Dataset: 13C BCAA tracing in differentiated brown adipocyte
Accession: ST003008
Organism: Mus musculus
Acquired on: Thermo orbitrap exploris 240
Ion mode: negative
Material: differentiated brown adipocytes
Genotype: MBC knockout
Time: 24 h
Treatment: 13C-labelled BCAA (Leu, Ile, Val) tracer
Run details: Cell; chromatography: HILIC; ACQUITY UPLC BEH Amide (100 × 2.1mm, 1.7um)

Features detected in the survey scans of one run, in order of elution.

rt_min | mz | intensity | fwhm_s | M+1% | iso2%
0.56 | 200.986 | 6.8e5 | 4 | - | -
0.56 | 467.305 | 4.8e5 | 3 | - | -
0.56 | 409.145 | 4.0e5 | 3 | - | -
0.56 | 475.175 | 2.7e5 | 3 | - | -
0.56 | 158.939 | 2.4e5 | 13 | - | -
0.56 | 412.120 | 1.9e5 | 4 | - | -
0.56 | 273.117 | 1.8e5 | 5 | - | -
0.56 | 369.127 | 1.6e5 | 3 | - | -
0.56 | 291.106 | 1.4e5 | 4 | - | -
0.56 | 232.979 | 1.0e5 | 10 | - | -
0.58 | 179.989 | 8.2e5 | 12 | - | -
0.58 | 337.185 | 7.6e5 | 4 | - | -
0.58 | 382.130 | 5.9e5 | 3 | - | -
0.58 | 265.075 | 2.4e5 | 5 | - | -
0.58 | 113.991 | 2.2e5 | 3 | - | -
0.58 | 186.077 | 1.6e5 | 10 | - | -
0.58 | 75.009 | 1.6e5 | 26 | - | -
0.58 | 79.956 | 9.6e4 | 4 | - | -
0.59 | 283.138 | 8.5e5 | 4 | - | -
0.59 | 126.953 | 3.7e5 | 5 | - | -
0.59 | 617.080 | 3.3e5 | 4 | - | -
0.59 | 111.947 | 1.6e5 | 13 | - | -
0.59 | 122.000 | 1.3e5 | 13 | - | -
0.59 | 78.919 | 1.2e5 | 13 | - | -
0.61 | 447.064 | 9.3e5 | 3 | - | -
0.61 | 337.238 | 8.8e5 | 4 | - | -
0.61 | 166.040 | 8.4e5 | 3 | - | -
0.61 | 360.062 | 5.9e5 | 3 | - | -
0.61 | 154.999 | 3.2e5 | 4 | - | -
0.62 | 297.047 | 9.5e5 | 3 | - | -
0.62 | 114.995 | 3.8e5 | 4 | - | -
0.62 | 91.021 | 2.6e5 | 3 | - | -
0.62 | 305.023 | 1.6e5 | 8 | - | -
0.63 | 113.991 | 7.0e5 | 9 | - | -
0.63 | 266.120 | 6.7e5 | 3 | - | -
0.63 | 221.155 | 6.0e5 | 3 | - | -
0.63 | 299.027 | 5.7e5 | 3 | - | -
0.63 | 251.060 | 4.9e5 | 3 | - | -
0.63 | 202.058 | 2.9e5 | 3 | - | -
0.63 | 210.041 | 2.8e5 | 3 | - | -
0.63 | 142.020 | 2.7e5 | 21 | - | -
0.63 | 281.124 | 2.7e5 | 4 | - | -
0.63 | 396.931 | 2.5e5 | 4 | - | -
0.63 | 310.902 | 1.8e5 | 8 | - | -
0.63 | 180.030 | 1.6e5 | 3 | - | -
0.63 | 374.894 | 1.5e5 | 5 | - | -
0.63 | 212.075 | 1.4e5 | 8 | - | -
0.63 | 209.045 | 1.4e5 | 5 | - | -
0.63 | 100.934 | 1.0e5 | 10 | - | -
0.63 | 131.944 | 8.6e4 | 10 | - | -
0.63 | 225.995 | 8.4e4 | 13 | - | -
0.63 | 88.040 | 8.2e4 | 27 | - | -
0.63 | 115.077 | 7.7e4 | 10 | - | -
0.63 | 330.902 | 7.5e4 | 3 | - | -
0.65 | 224.028 | 8.6e5 | 3 | - | -
0.65 | 82.954 | 7.5e5 | 6 | - | -
0.65 | 202.088 | 7.2e5 | 3 | - | -
0.65 | 232.925 | 5.2e5 | 6 | - | -
0.65 | 202.090 | 4.7e5 | 8 | - | -
0.65 | 285.044 | 4.7e5 | 7 | - | -
0.65 | 377.073 | 4.0e5 | 3 | - | -
0.65 | 314.928 | 3.9e5 | 6 | - | -
0.65 | 427.249 | 3.8e5 | 3 | - | -
0.65 | 254.961 | 3.6e5 | 4 | - | -
0.65 | 202.097 | 3.2e5 | 8 | - | -
0.65 | 84.951 | 3.0e5 | 4 | - | -
0.65 | 130.014 | 2.5e5 | 9 | - | -
0.65 | 119.017 | 2.2e5 | 28 | - | -
0.65 | 292.946 | 2.2e5 | 4 | - | -
0.65 | 336.964 | 1.5e5 | 3 | - | -
0.65 | 165.019 | 1.1e5 | 6 | - | -
0.65 | 196.994 | 9.0e4 | 13 | - | -
0.65 | 412.905 | 9.0e4 | 4 | - | -
0.65 | 115.040 | 8.3e4 | 11 | - | -
0.66 | 111.020 | 5.9e5 | 4 | - | -
0.66 | 166.015 | 2.0e5 | 8 | - | -
0.66 | 154.947 | 9.4e4 | 9 | - | -
0.66 | 401.899 | 9.1e4 | 3 | - | -
0.68 | 135.945 | 5.5e5 | 6 | - | -
0.68 | 246.008 | 4.5e5 | 4 | - | -
0.68 | 167.037 | 3.8e5 | 3 | - | -
0.68 | 169.087 | 3.8e5 | 3 | - | -
0.68 | 137.941 | 2.2e5 | 13 | - | -
0.69 | 149.010 | 8.6e5 | 3 | - | -
0.69 | 115.921 | 6.4e5 | 11 | - | -
0.69 | 209.949 | 6.0e5 | 6 | - | -
0.69 | 119.947 | 5.9e5 | 65 | - | -
0.69 | 201.018 | 3.3e5 | 3 | - | -
0.69 | 188.986 | 2.7e5 | 9 | - | -
0.69 | 241.087 | 1.8e5 | 3 | - | -
0.69 | 101.981 | 7.6e4 | 7 | - | -
0.69 | 159.965 | 7.6e4 | 9 | - | -
0.71 | 130.944 | 8.3e5 | 12 | - | -
0.71 | 144.046 | 6.8e5 | 5 | - | -
0.71 | 253.142 | 6.2e5 | 5 | - | -
0.71 | 193.087 | 4.3e5 | 3 | - | -
0.71 | 213.015 | 3.7e5 | 7 | - | -
0.71 | 309.206 | 2.9e5 | 4 | - | -
0.72 | 299.027 | 4.9e5 | 3 | - | -
0.72 | 309.171 | 4.5e5 | 3 | - | -
